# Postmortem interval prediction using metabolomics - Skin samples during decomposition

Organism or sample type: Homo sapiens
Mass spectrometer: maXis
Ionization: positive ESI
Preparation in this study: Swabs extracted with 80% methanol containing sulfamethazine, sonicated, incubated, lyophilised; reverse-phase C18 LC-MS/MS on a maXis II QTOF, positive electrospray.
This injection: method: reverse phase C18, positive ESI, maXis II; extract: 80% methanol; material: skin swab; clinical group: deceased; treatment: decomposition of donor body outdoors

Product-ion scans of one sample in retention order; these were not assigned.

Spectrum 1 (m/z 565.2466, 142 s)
M/Z: 365.1581, 365.1297, 338.1121, 337.1001, 337.0554, 263.0770, 252.1229, 251.1272, 251.0843, 249.1128
I: 0.06, 0.08, 0.08, 0.26, 0.11, 0.06, 0.22, 1.00, 0.08, 0.07

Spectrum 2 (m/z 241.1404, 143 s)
M/Z: 241.1409, 225.1340, 223.1396, 207.0753, 179.1082, 178.1279, 174.9722, 170.0606, 163.0742, 113.0373
I: 1.00, 0.15, 0.15, 0.13, 0.10, 0.10, 0.12, 0.10, 0.09, 0.12

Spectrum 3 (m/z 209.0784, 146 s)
M/Z: 209.0782, 190.0863, 161.9982, 150.0519, 149.0642, 137.0847, 106.0588, 105.0319, 93.0701, 84.9626
I: 1.00, 0.13, 0.07, 0.06, 0.15, 0.05, 0.05, 0.04, 0.05, 0.06

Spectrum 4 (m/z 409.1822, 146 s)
M/Z: 409.1816, 407.1848, 279.0878, 268.0840, 261.0460, 247.1138, 245.2210, 209.0881, 181.0440, 109.0282
I: 1.00, 0.14, 0.07, 0.14, 0.06, 0.07, 0.08, 0.06, 0.08, 0.09

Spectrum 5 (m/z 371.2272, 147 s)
M/Z: 328.1734, 327.1933, 278.1223, 205.1115, 187.0971, 183.0650, 177.1227, 133.0874, 132.1031, 97.1022
I: 0.58, 0.69, 0.76, 0.52, 0.50, 0.57, 0.46, 1.00, 0.55, 0.58

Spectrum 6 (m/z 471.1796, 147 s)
M/Z: 471.1826, 469.1673, 338.0948, 283.1488, 261.1026, 260.0871, 234.0990, 211.0874, 113.0639, 86.0902
I: 1.00, 0.10, 0.08, 0.09, 0.15, 0.17, 0.10, 0.08, 0.08, 0.08

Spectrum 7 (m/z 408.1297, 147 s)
M/Z: 408.1343, 349.1861, 339.2148, 251.1384, 250.0783, 250.0493, 245.0813, 187.0811, 167.0347, 124.0405
I: 1.00, 0.90, 0.78, 0.40, 0.60, 0.44, 0.41, 0.42, 0.42, 0.60

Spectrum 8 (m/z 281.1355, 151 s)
M/Z: 265.1379, 265.1005, 225.1004, 209.0778, 206.0450, 198.9592, 181.1616, 153.1188, 125.1141, 125.0936
I: 1.00, 0.61, 0.30, 0.27, 0.28, 0.29, 0.25, 0.25, 0.24, 0.27

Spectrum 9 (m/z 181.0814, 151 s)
M/Z: 165.1292, 154.0490, 153.0758, 147.0811, 135.1047, 124.0611, 95.0797, 88.0201
I: 0.96, 0.51, 0.76, 0.59, 0.97, 0.92, 1.00, 0.25

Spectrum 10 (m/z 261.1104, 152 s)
M/Z: 261.1143, 218.1775, 203.1345, 191.0592, 175.0772, 123.0820, 121.0777, 109.0956, 99.0456, 92.0443
I: 1.00, 0.16, 0.14, 0.17, 0.17, 0.11, 0.12, 0.22, 0.16, 0.15

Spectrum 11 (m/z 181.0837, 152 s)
M/Z: 181.0812, 159.9688, 139.9710, 137.0860, 109.1004, 99.0846
I: 1.00, 0.12, 0.12, 0.12, 0.16, 0.16

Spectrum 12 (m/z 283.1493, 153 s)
M/Z: 283.1477, 281.1357, 281.1102, 265.2482, 265.1429, 247.2275, 247.1334, 237.2167, 198.0199, 167.1333
I: 1.00, 0.13, 0.12, 0.29, 0.19, 0.09, 0.21, 0.10, 0.09, 0.09

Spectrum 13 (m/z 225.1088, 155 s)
M/Z: 225.1091, 209.1119, 209.0717, 207.1022, 181.0919, 165.0787, 127.0654, 125.0722, 123.0694, 113.0549
I: 1.00, 0.21, 0.19, 0.19, 0.23, 0.23, 0.22, 0.21, 0.18, 0.18

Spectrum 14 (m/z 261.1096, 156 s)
M/Z: 261.1081, 232.0355, 226.1483, 215.0771, 214.1834, 207.1061, 197.0905, 179.0967, 119.0816, 112.1125
I: 1.00, 0.06, 0.04, 0.06, 0.05, 0.03, 0.03, 0.04, 0.04, 0.06

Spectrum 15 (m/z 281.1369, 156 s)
M/Z: 265.2581, 265.1418, 263.1313, 247.1362, 177.1650, 143.1139, 139.1117, 111.1135, 110.0276, 83.0814
I: 0.60, 1.00, 0.98, 0.57, 0.58, 0.69, 0.57, 0.63, 0.54, 0.63

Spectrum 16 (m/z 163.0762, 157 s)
M/Z: 163.0770, 105.0375
I: 1.00, 0.27

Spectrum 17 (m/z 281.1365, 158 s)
M/Z: 281.1363, 265.2489, 265.1500, 263.2346, 249.0550, 247.1341, 225.1221, 214.0502, 195.0355, 175.0975
I: 1.00, 0.22, 0.17, 0.22, 0.25, 0.13, 0.13, 0.12, 0.16, 0.14

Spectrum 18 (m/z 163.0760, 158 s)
M/Z: 105.0361, 105.0086
I: 1.00, 0.47

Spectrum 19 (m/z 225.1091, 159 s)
M/Z: 225.1117, 219.8416, 207.1469, 178.0598, 165.1194, 165.0510, 163.0387, 141.0805, 109.1069, 86.0587
I: 1.00, 0.05, 0.06, 0.06, 0.06, 0.08, 0.05, 0.07, 0.09, 0.06

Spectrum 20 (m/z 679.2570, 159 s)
M/Z: 367.1413, 366.1410, 365.1357, 365.0392, 338.1063, 337.1046, 337.0492
I: 0.04, 0.21, 1.00, 0.03, 0.08, 0.62, 0.06

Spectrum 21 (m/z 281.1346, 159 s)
M/Z: 281.1380, 279.1682, 265.2513, 265.1402, 250.0688, 245.2399, 231.0546, 185.1613, 137.1367, 95.0853
I: 1.00, 0.14, 0.20, 0.20, 0.16, 0.15, 0.14, 0.14, 0.15, 0.14

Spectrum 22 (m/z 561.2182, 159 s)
M/Z: 387.1347, 385.1655, 365.1425, 337.1059, 320.1615, 289.0589, 249.0496, 231.0504, 201.1324, 177.1229
I: 1.00, 0.23, 0.22, 0.76, 0.16, 0.18, 0.32, 0.28, 0.17, 0.17

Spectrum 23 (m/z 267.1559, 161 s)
M/Z: 267.1542, 265.1487, 265.1085, 251.2051, 251.1820, 249.1061, 243.1086, 206.0897, 174.0575, 105.0354
I: 1.00, 0.03, 0.02, 0.02, 0.02, 0.16, 0.02, 0.02, 0.02, 0.02

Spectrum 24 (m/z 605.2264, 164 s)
M/Z: 605.2216, 536.2545, 445.1803, 366.1409, 365.1328, 337.0905, 337.0226, 291.1239, 231.0914, 181.0538
I: 0.70, 0.10, 0.11, 0.19, 1.00, 0.26, 0.11, 0.12, 0.13, 0.10

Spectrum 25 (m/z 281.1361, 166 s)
M/Z: 281.1324, 279.1288, 265.1507, 263.2328, 225.1022, 183.0917, 161.0601, 158.9933, 115.0690, 111.1222
I: 1.00, 0.08, 0.04, 0.05, 0.04, 0.05, 0.05, 0.04, 0.05, 0.04

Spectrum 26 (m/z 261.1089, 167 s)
M/Z: 261.1092, 245.1367, 244.1273, 239.0291, 225.0775, 211.0856, 209.1550, 207.1431, 155.0716, 145.0435
I: 1.00, 0.11, 0.06, 0.06, 0.05, 0.06, 0.05, 0.06, 0.08, 0.06

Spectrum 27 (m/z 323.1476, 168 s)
M/Z: 323.1460, 306.1280, 250.1371, 241.0707, 222.0723, 222.0553, 192.0947, 164.0746, 123.0643, 93.0752
I: 1.00, 0.11, 0.10, 0.10, 0.11, 0.11, 0.10, 0.12, 0.11, 0.11

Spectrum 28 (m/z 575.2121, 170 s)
M/Z: 366.1346, 365.1352, 365.0791, 337.1057, 337.0555, 261.1089, 261.0872, 250.0961, 249.1135, 233.0823
I: 0.33, 1.00, 0.21, 0.56, 0.14, 0.20, 0.16, 0.12, 0.18, 0.14

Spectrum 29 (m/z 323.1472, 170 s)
M/Z: 323.1450, 301.2489, 291.0481, 265.2485, 252.0736, 241.0944, 207.1430, 181.0581, 127.0740, 105.0336
I: 1.00, 0.15, 0.19, 0.16, 0.18, 0.15, 0.24, 0.20, 0.16, 0.18

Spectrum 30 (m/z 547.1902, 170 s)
M/Z: 451.0020, 339.1945, 339.1188, 338.1077, 338.0224, 337.1029, 308.1671, 293.1184, 233.0797, 175.0928
I: 0.03, 0.03, 0.04, 0.14, 0.03, 1.00, 0.02, 0.04, 0.15, 0.03

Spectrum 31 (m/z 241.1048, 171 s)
M/Z: 241.1071, 223.1264, 223.0924, 215.0150, 206.0117, 179.0028, 163.0720, 119.0805, 109.0657, 99.0410
I: 1.00, 0.12, 0.09, 0.15, 0.09, 0.09, 0.14, 0.11, 0.14, 0.09

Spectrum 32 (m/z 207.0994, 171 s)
M/Z: 207.0979, 203.0257, 196.9938, 191.0592, 171.1101, 151.1046, 148.0720, 106.0483, 102.0630, 76.0387
I: 1.00, 0.13, 0.13, 0.15, 0.14, 0.17, 0.18, 0.18, 0.20, 0.13

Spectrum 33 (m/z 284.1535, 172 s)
M/Z: 266.2477, 265.2558, 247.2408, 223.1277, 223.0968, 195.1716, 163.1305, 123.0471, 123.0322, 102.0631
I: 0.45, 1.00, 0.47, 0.39, 0.48, 0.40, 0.41, 0.74, 0.58, 0.38

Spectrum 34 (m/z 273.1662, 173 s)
M/Z: 273.1624, 255.1188, 239.1187, 210.1195, 165.9533, 150.0644, 145.0492, 135.0784, 90.0188, 84.0669
I: 1.00, 0.11, 0.23, 0.09, 0.08, 0.12, 0.10, 0.11, 0.13, 0.12

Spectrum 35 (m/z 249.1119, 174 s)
M/Z: 249.1084, 220.0775, 210.9759, 205.1243, 205.0284, 204.0835, 181.0639, 175.0840, 161.0948, 159.0636
I: 1.00, 0.09, 0.06, 0.06, 0.07, 0.07, 0.08, 0.06, 0.08, 0.06

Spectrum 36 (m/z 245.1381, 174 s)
M/Z: 227.1145, 219.0733, 215.0105, 209.1523, 191.1401, 190.1192, 185.1115, 175.0590, 163.0030, 100.9902
I: 0.62, 1.00, 0.62, 0.89, 0.63, 0.76, 0.59, 0.60, 0.60, 0.64

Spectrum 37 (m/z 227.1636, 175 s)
M/Z: 227.1614, 209.1519, 169.1203, 151.0564, 149.1352, 139.1148, 127.1126, 125.0860, 121.1007, 109.1001
I: 0.95, 1.00, 0.21, 0.30, 0.18, 0.19, 0.75, 0.18, 0.19, 0.63

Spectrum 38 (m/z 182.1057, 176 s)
M/Z: 165.1225, 165.0905, 165.0733, 164.1221, 159.9742, 123.0382, 119.0536, 109.0718, 105.0337, 101.0183
I: 0.59, 0.45, 0.42, 1.00, 0.58, 0.50, 0.45, 0.42, 0.44, 0.56

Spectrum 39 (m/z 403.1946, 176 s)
M/Z: 301.0842, 293.0995, 263.1359, 249.0251, 239.1063, 186.1097, 185.1129, 163.0712, 163.0400, 143.1039
I: 0.10, 0.08, 0.09, 0.12, 0.09, 0.08, 1.00, 0.12, 0.10, 0.09

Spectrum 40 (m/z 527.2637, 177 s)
M/Z: 525.2744, 367.1382, 366.1382, 365.1338, 345.1749, 327.1564, 267.1588, 185.0928, 181.0533, 163.0741
I: 0.07, 0.07, 0.21, 1.00, 0.08, 0.19, 0.24, 0.07, 0.06, 0.09

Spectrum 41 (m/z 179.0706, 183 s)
M/Z: 163.1358, 161.0589, 150.0180, 147.0411, 122.0180, 105.0371
I: 0.81, 0.38, 0.43, 1.00, 0.38, 0.12

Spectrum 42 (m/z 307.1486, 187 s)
M/Z: 307.1460, 305.1358, 302.2053, 290.2129, 289.1369, 235.1211, 167.1100, 163.0704, 159.1102, 140.9845
I: 1.00, 0.10, 0.03, 0.03, 0.03, 0.03, 0.03, 0.04, 0.03, 0.04

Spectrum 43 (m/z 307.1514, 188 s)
M/Z: 307.1492, 305.1296, 291.1477, 290.1740, 283.0247, 237.1341, 231.1327, 203.0270, 151.1183, 141.1118
I: 1.00, 0.05, 0.05, 0.07, 0.06, 0.05, 0.05, 0.05, 0.05, 0.07

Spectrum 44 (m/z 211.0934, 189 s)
M/Z: 211.0930, 193.1432, 169.1209, 160.0820, 149.0573, 148.0927, 143.9903, 140.1230, 105.0340, 98.9831
I: 1.00, 0.07, 0.11, 0.09, 0.43, 0.07, 0.06, 0.06, 0.19, 0.14

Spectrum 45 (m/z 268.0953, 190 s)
M/Z: 251.1297, 250.1553, 249.1516, 249.1138, 231.1008, 209.0951, 185.0897, 107.0403, 99.0284, 97.1015
I: 0.35, 0.45, 1.00, 0.41, 0.43, 0.41, 0.33, 0.46, 0.35, 0.36

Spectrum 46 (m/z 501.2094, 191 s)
M/Z: 501.2020, 433.2026, 338.1075, 337.1047, 307.1498, 265.1228, 249.0574, 185.1109, 165.0539, 163.0337
I: 1.00, 0.07, 0.23, 0.86, 0.08, 0.07, 0.08, 0.08, 0.08, 0.09

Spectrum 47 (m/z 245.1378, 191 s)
M/Z: 227.1263, 227.0699, 209.1205, 198.1720, 182.1213, 173.0996, 163.1112, 109.1073, 105.0285, 97.0287
I: 1.00, 0.13, 0.56, 0.22, 0.19, 0.30, 0.36, 0.14, 0.17, 0.13

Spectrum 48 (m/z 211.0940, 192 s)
M/Z: 211.0906, 193.1270, 175.1119, 164.1177, 150.0727, 149.0572, 148.8479, 129.0725, 111.1193, 105.0325
I: 1.00, 0.07, 0.11, 0.08, 0.08, 0.56, 0.09, 0.10, 0.08, 0.25

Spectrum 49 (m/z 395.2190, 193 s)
M/Z: 393.2321, 393.1918, 376.1683, 234.0554, 233.0732, 232.1100, 185.1115, 183.0965, 177.1164, 133.0884
I: 0.55, 0.94, 0.42, 0.44, 1.00, 0.49, 0.51, 0.42, 0.41, 0.51

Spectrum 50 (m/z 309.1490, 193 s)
M/Z: 307.1487, 273.1067, 257.1591, 197.9795, 188.1167, 177.1357, 167.1092, 155.1100, 137.0209, 124.0919
I: 1.00, 0.18, 0.17, 0.17, 0.23, 0.17, 0.17, 0.18, 0.24, 0.18

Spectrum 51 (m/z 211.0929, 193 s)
M/Z: 211.0922, 207.0729, 200.0433, 199.0330, 182.0870, 149.0575, 149.0266, 109.1059, 105.0339, 99.0493
I: 1.00, 0.12, 0.12, 0.11, 0.11, 0.89, 0.13, 0.14, 0.24, 0.17

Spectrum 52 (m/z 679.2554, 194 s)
M/Z: 367.2082, 367.1435, 366.1347, 365.1354, 339.1116, 338.1063, 337.1004, 335.1812
I: 0.04, 0.07, 0.16, 1.00, 0.02, 0.09, 0.47, 0.05

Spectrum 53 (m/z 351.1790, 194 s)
M/Z: 351.1839, 349.1604, 333.2649, 333.1759, 257.0479, 231.1020, 223.1324, 178.1241, 138.0697, 99.0440
I: 1.00, 0.19, 0.12, 0.16, 0.12, 0.13, 0.15, 0.12, 0.12, 0.17

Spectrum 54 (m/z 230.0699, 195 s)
M/Z: 230.0700, 225.0605, 215.0239, 212.1018, 197.0110, 178.9978, 160.9886, 150.0654, 149.0633, 105.0333
I: 0.51, 0.16, 0.60, 0.22, 0.40, 0.34, 0.26, 0.35, 0.26, 1.00

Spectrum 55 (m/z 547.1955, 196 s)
M/Z: 339.1187, 338.1057, 337.1048, 233.0809, 233.0479, 181.0510
I: 0.03, 0.22, 1.00, 0.10, 0.02, 0.10

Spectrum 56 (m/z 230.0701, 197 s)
M/Z: 230.0690, 215.0207, 212.0986, 197.0151, 196.9853, 179.0008, 160.9902, 150.0638, 149.0599, 105.0333
I: 1.00, 0.56, 0.27, 0.22, 0.14, 0.21, 0.35, 0.38, 0.30, 0.92

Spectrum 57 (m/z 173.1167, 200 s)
M/Z: 173.1206, 156.1425, 155.1040, 151.9358, 151.0667, 111.0849, 109.1040, 109.0874, 105.0267
I: 1.00, 0.07, 0.42, 0.03, 0.16, 0.10, 0.19, 0.10, 0.25

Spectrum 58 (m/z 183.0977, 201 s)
M/Z: 183.0992, 165.1295, 160.9709, 159.9795, 153.0237, 137.1354, 125.0617, 123.0798, 95.0802, 93.0678
I: 1.00, 0.14, 0.15, 0.11, 0.15, 0.14, 0.12, 0.14, 0.14, 0.13

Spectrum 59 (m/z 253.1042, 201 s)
M/Z: 253.1044, 251.1570, 247.0925, 235.1445, 226.0512, 207.1822, 179.0656, 123.0976, 95.0888, 81.0760
I: 1.00, 0.16, 0.07, 0.08, 0.08, 0.09, 0.08, 0.10, 0.13, 0.10

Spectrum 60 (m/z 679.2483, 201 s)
M/Z: 420.2096, 367.2079, 366.1414, 365.1339, 338.1052, 337.1986, 337.1022, 337.0391, 335.1775, 256.1037
I: 0.03, 0.07, 0.35, 1.00, 0.12, 0.03, 0.46, 0.04, 0.06, 0.03

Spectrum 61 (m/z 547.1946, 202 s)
M/Z: 339.1096, 338.1075, 337.1038, 335.1808, 233.0799
I: 0.03, 0.18, 1.00, 0.02, 0.13

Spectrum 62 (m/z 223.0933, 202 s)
M/Z: 223.0928, 216.0527, 204.1464, 195.1159, 170.9552, 163.0674, 149.0429, 137.0943, 105.0239, 81.0518
I: 1.00, 0.06, 0.04, 0.09, 0.06, 0.06, 0.05, 0.04, 0.12, 0.06

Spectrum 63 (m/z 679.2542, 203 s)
M/Z: 369.1824, 367.2116, 367.1881, 366.1398, 365.1346, 365.0712, 339.1765, 338.1099, 337.1038, 336.1865
I: 0.02, 0.05, 0.05, 0.12, 1.00, 0.07, 0.03, 0.13, 0.42, 0.03

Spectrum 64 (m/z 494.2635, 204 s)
M/Z: 494.2649, 476.2904, 469.2305, 318.2152, 283.1455, 281.1467, 267.0691, 199.1134, 177.1154, 133.0846
I: 1.00, 0.26, 0.32, 0.26, 0.26, 0.35, 0.31, 0.47, 0.53, 0.37

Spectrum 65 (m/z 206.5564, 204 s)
M/Z: 197.0167, 186.0893, 165.0583, 165.0163, 150.0908, 146.0749, 129.0739, 107.0847, 107.0428, 105.0042
I: 0.70, 0.93, 0.70, 0.25, 0.59, 0.55, 0.39, 0.70, 1.00, 0.74

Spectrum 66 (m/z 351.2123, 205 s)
M/Z: 351.2096, 349.1682, 335.2343, 333.1646, 307.1478, 293.1531, 235.0930, 167.0500, 136.1239, 105.0310
I: 1.00, 0.10, 0.10, 0.05, 0.08, 0.12, 0.18, 0.05, 0.05, 0.05

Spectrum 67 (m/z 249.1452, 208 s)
M/Z: 249.1441, 215.0357, 189.0869, 174.8972, 173.8419, 151.0736, 149.0284, 129.0549, 97.1030, 97.0307
I: 1.00, 0.02, 0.02, 0.01, 0.02, 0.02, 0.01, 0.05, 0.04, 0.03

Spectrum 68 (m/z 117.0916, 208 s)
M/Z: 117.0933, 89.0600
I: 1.00, 0.17

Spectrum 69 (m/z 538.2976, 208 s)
M/Z: 538.2932, 530.1120, 338.1050, 337.1072, 329.1324, 325.1945, 254.1244, 177.1153, 149.0605, 89.0569
I: 1.00, 0.11, 0.15, 0.35, 0.12, 0.13, 0.12, 0.15, 0.11, 0.13

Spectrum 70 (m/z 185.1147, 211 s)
M/Z: 185.1114, 157.1095, 139.1096, 133.0648, 126.9982, 124.0877, 121.1038, 115.9452, 97.0633, 92.0561
I: 1.00, 0.09, 0.21, 0.13, 0.09, 0.09, 0.09, 0.09, 0.09, 0.11

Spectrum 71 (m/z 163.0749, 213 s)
M/Z: 163.0721, 106.0328, 105.0333, 89.0619, 86.9665
I: 1.00, 0.14, 0.82, 0.06, 0.04

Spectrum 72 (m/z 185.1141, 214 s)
M/Z: 185.1148, 181.1197, 168.1147, 163.1133, 140.1092, 133.0946, 121.0988, 97.0991, 85.0318
I: 1.00, 0.07, 0.04, 0.16, 0.05, 0.07, 0.06, 0.07, 0.16

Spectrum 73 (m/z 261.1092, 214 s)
M/Z: 231.1105, 216.1261, 215.1232, 197.1142, 184.0622, 179.1018, 169.1284, 137.0655, 105.0638, 93.0736
I: 0.18, 0.19, 1.00, 0.18, 0.16, 0.17, 0.16, 0.16, 0.21, 0.14

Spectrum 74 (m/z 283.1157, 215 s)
M/Z: 281.2203, 267.0431, 263.2033, 261.0261, 189.1062, 167.1428, 107.0551, 107.0397, 106.0392, 97.0609
I: 0.91, 0.54, 0.92, 0.46, 0.50, 0.72, 0.54, 0.48, 0.55, 1.00

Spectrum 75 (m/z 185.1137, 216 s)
M/Z: 185.1119, 181.1205, 168.1388, 163.1095, 163.0594, 143.0907, 141.9619, 123.1136, 121.1048, 109.0508
I: 1.00, 0.07, 0.05, 0.12, 0.05, 0.05, 0.06, 0.04, 0.13, 0.05

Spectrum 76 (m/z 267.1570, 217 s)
M/Z: 265.0920, 250.1387, 249.1119, 237.1740, 171.1070, 165.0400, 159.0550, 125.0862, 123.0780, 107.0874
I: 0.76, 0.78, 0.58, 0.63, 0.96, 0.70, 0.61, 0.74, 0.87, 1.00

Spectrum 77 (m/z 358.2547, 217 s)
M/Z: 358.2533, 321.1634, 244.1507, 186.1104, 180.1390, 174.1429, 172.1362, 168.0778, 163.0742, 105.0332
I: 0.74, 0.14, 0.31, 0.16, 0.15, 0.25, 0.17, 0.18, 1.00, 0.19

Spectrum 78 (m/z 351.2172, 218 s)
M/Z: 349.2028, 349.1694, 349.1157, 333.2075, 270.1026, 217.1088, 183.1091, 165.1305, 162.0377, 147.1122
I: 1.00, 0.71, 0.19, 0.29, 0.22, 0.19, 0.17, 0.21, 0.17, 0.17

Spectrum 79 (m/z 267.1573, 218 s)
M/Z: 267.1542, 251.2050, 251.1866, 207.1764, 202.0028, 172.1199, 155.1090, 134.1021, 133.0660, 105.0583
I: 1.00, 0.16, 0.16, 0.15, 0.13, 0.13, 0.17, 0.14, 0.20, 0.16

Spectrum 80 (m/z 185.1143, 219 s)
M/Z: 185.1154, 181.0267, 171.1106, 170.0623, 168.7934, 166.1222, 145.0988, 111.0700, 100.9868, 99.0406
I: 1.00, 0.06, 0.09, 0.08, 0.11, 0.11, 0.15, 0.08, 0.12, 0.11

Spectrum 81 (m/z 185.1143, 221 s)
M/Z: 185.1171, 181.1117, 167.1075, 163.1092, 140.1130, 139.1117, 130.0575, 127.0955, 126.0269, 107.0686
I: 1.00, 0.09, 0.10, 0.22, 0.09, 0.09, 0.10, 0.11, 0.11, 0.14

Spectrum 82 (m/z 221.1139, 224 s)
M/Z: 221.1177, 204.1358, 182.1418, 95.0496
I: 1.00, 0.08, 0.06, 0.05

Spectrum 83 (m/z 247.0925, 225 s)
M/Z: 247.0931, 245.1600, 229.1508, 143.0750, 128.0697, 109.0998, 95.0895
I: 1.00, 0.03, 0.07, 0.09, 0.09, 0.12, 0.07

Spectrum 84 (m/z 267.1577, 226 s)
M/Z: 267.1548, 249.1271, 233.1619, 222.1725, 189.0984, 153.1275, 153.0814, 148.0990, 145.1012, 107.0835
I: 1.00, 0.18, 0.15, 0.22, 0.18, 0.13, 0.13, 0.13, 0.14, 0.15

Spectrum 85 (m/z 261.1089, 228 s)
M/Z: 261.1053, 247.0918, 223.1638, 222.1985, 221.1166, 203.0396, 201.0687, 167.1096, 97.0342, 95.0611
I: 1.00, 0.07, 0.08, 0.14, 0.13, 0.09, 0.07, 0.08, 0.09, 0.09

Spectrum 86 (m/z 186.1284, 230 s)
M/Z: 186.1247, 181.9589, 181.1203, 181.0885, 171.9658, 165.1162, 163.1118, 145.1086, 143.1116, 111.1242
I: 1.00, 0.24, 0.36, 0.20, 0.21, 0.19, 0.68, 0.16, 0.14, 0.15

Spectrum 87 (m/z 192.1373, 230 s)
M/Z: 192.1351, 176.1151, 135.1096, 133.0966, 122.0990, 115.1087, 105.0671
I: 1.00, 0.09, 0.09, 0.05, 0.30, 0.07, 0.28

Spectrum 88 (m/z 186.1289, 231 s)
M/Z: 186.1253, 181.1252, 181.0381, 179.9912, 168.0982, 167.0982, 165.1122, 163.1068, 113.0622, 91.0533
I: 0.98, 1.00, 0.39, 0.26, 0.28, 0.28, 0.43, 0.64, 0.39, 0.46

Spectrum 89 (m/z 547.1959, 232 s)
M/Z: 339.1128, 338.1078, 337.1027, 337.0319, 335.1758, 234.0823, 233.0791, 133.0871
I: 0.04, 0.19, 1.00, 0.04, 0.03, 0.02, 0.16, 0.03

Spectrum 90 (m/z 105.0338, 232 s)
M/Z: 105.0668, 105.0308, 105.0044, 104.1114
I: 0.09, 1.00, 0.04, 0.10

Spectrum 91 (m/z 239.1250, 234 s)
M/Z: 239.1228, 234.0676, 224.1867, 221.2006, 215.0217, 163.0781, 144.1222, 125.1303, 125.0263, 83.0554
I: 1.00, 0.05, 0.03, 0.04, 0.07, 0.13, 0.08, 0.05, 0.09, 0.06

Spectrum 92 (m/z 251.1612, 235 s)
M/Z: 251.1602, 234.1380, 175.0742, 163.1114, 153.0580, 151.1526, 119.1104, 119.0819
I: 1.00, 0.14, 0.27, 0.20, 0.25, 0.22, 0.05, 0.17

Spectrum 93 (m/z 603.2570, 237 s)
M/Z: 367.1485, 366.1354, 366.0759, 365.1885, 365.1351, 262.1081, 261.1088
I: 0.05, 0.19, 0.03, 0.02, 1.00, 0.03, 0.15

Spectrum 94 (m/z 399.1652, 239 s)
M/Z: 399.1682, 397.2359, 397.2013, 380.2581, 240.0890, 233.0906, 193.0887, 185.1096, 173.1160, 149.0630
I: 0.43, 0.50, 0.40, 0.52, 0.35, 0.49, 0.52, 0.43, 0.40, 1.00

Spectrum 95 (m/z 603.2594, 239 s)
M/Z: 601.2593, 367.1803, 366.1371, 365.1964, 365.1356, 338.1164, 337.1144, 262.1111, 261.1088, 93.0679
I: 0.04, 0.05, 0.32, 0.06, 1.00, 0.03, 0.06, 0.09, 0.29, 0.04

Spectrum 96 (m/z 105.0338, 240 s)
M/Z: 105.0332, 104.9914
I: 1.00, 0.16

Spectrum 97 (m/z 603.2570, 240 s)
M/Z: 367.1498, 366.1380, 365.1353, 363.2129, 261.1072, 243.1360, 99.0459
I: 0.03, 0.22, 1.00, 0.03, 0.25, 0.03, 0.03

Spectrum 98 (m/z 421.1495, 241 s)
M/Z: 421.1480, 419.2499, 401.2243, 275.2014, 261.1082, 195.0816, 186.1240, 185.1148, 175.1209, 105.0339
I: 1.00, 0.59, 0.21, 0.18, 0.89, 0.23, 0.17, 0.19, 0.17, 0.35

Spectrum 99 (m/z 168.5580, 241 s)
M/Z: 154.0636, 148.9807, 139.1012, 133.0292, 125.0608, 109.0633, 105.0340, 77.8959
I: 0.13, 0.07, 0.09, 0.14, 0.07, 0.12, 1.00, 0.04

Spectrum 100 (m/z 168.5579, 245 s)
M/Z: 166.0600, 151.0262, 147.0352, 126.9704, 105.0360, 105.0200
I: 0.19, 0.40, 0.08, 0.16, 1.00, 0.30
